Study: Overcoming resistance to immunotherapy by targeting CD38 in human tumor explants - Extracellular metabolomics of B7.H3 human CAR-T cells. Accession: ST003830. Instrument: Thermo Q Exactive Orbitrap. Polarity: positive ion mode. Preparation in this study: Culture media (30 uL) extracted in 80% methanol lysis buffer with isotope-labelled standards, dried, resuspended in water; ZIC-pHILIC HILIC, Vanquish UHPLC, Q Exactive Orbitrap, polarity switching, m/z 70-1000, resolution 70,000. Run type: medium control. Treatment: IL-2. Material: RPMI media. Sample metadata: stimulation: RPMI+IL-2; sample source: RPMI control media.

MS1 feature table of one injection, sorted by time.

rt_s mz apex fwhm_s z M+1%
312 214.144 9.3e5 16 - -
312 312.152 8.9e5 10 - -
312 194.118 8.0e5 59 - -
312 275.139 7.4e5 23 - -
312 187.225 6.7e5 38 - -
312 261.107 5.7e5 18 - -
312 283.140 4.1e5 21 - -
312 393.192 3.4e5 10 - -
312 580.207 3.4e5 7 - -
312 168.090 3.3e5 6 - -
312 102.055 3.2e5 30 - -
312 269.100 3.0e5 22 - -
313 124.087 2.1e6 14 - -
313 137.050 1.8e6 14 - -
313 144.066 1.2e6 23 - -
313 291.119 7.7e5 16 - -
313 168.063 7.3e5 14 - -
313 294.172 7.2e5 22 - -
313 510.223 6.7e5 17 - -
313 242.114 6.6e5 17 - -
313 210.113 5.3e5 22 - -
313 168.138 4.9e5 20 - -
313 202.180 4.8e5 33 - -
313 200.201 4.7e5 23 - -
313 109.101 4.6e5 30 - -
313 212.128 3.8e5 23 - -
313 138.055 3.7e5 17 - -
313 196.072 3.5e5 16 - -
313 113.048 3.4e5 9 - -
313 174.076 3.1e5 20 - -
313 145.097 3.0e5 9 - -
313 151.087 3.0e5 17 - -
314 230.139 2.4e6 31 1 13
314 239.139 2.2e6 26 - -
314 314.088 1.2e6 8 - -
314 394.188 1.2e6 13 1 27
314 110.035 7.3e5 15 - -
314 201.087 5.8e5 44 - -
314 152.047 5.7e5 16 - -
314 220.082 5.6e5 20 - -
314 313.092 5.5e5 10 - -
314 294.141 5.3e5 14 - -
314 186.160 4.7e5 30 - -
314 283.122 4.5e5 26 - -
314 282.118 4.1e5 22 - -
314 193.088 3.8e5 8 - -
314 279.159 3.7e5 22 - -
314 511.137 3.6e5 14 - -
314 100.076 3.6e5 28 - -
314 310.147 3.2e5 6 - -
314 284.124 3.1e5 12 - -
314 137.059 3.0e5 6 - -
314 160.025 3.0e5 7 - -
315 228.098 3.2e6 13 1 12
315 104.071 2.7e6 20 - -
315 258.134 2.3e6 30 1 17
315 364.136 1.4e6 13 1 17
315 185.092 9.4e5 15 - -
315 200.055 7.1e5 22 - -
315 240.109 6.7e5 13 - -
315 132.066 6.0e5 18 - -
315 273.124 4.8e5 15 - -
315 240.123 4.5e5 17 - -
315 183.069 3.7e5 14 - -
315 175.087 3.0e5 12 - -
315 234.097 3.0e5 18 - -
315 455.189 3.0e5 8 - -
316 273.084 1.1e6 12 - -
316 178.072 7.9e5 16 - -
316 142.069 7.2e5 20 - -
316 186.113 5.0e5 23 - -
316 178.123 4.3e5 40 - -
316 196.133 4.3e5 12 - -
316 392.288 3.8e5 26 - -
316 87.063 3.6e5 21 - -
317 175.002 2.2e6 20 - -
317 142.050 2.1e6 15 - -
317 509.218 1.7e6 52 - -
317 213.099 1.6e6 29 - -
317 148.097 1.3e6 16 - -
317 262.165 1.1e6 28 1 16
317 119.035 9.4e5 14 - -
317 124.039 8.2e5 13 - -
317 290.087 6.9e5 68 - -
317 217.155 3.8e5 14 - -
317 237.196 3.8e5 26 - -
317 280.139 3.7e5 18 - -
318 295.066 2.2e6 15 - -
318 137.088 8.8e5 15 - -
318 172.097 5.8e5 24 - -
318 156.066 4.9e5 21 - -
318 137.071 4.4e5 10 - -
318 152.071 3.5e5 26 - -
318 126.055 3.4e5 25 - -
318 171.149 3.0e5 17 - -
318 277.176 2.9e5 14 - -
320 132.096 2.8e6 6 - -
320 137.040 2.5e6 13 - -
320 155.082 1.3e6 15 - -
320 137.053 9.0e5 13 - -
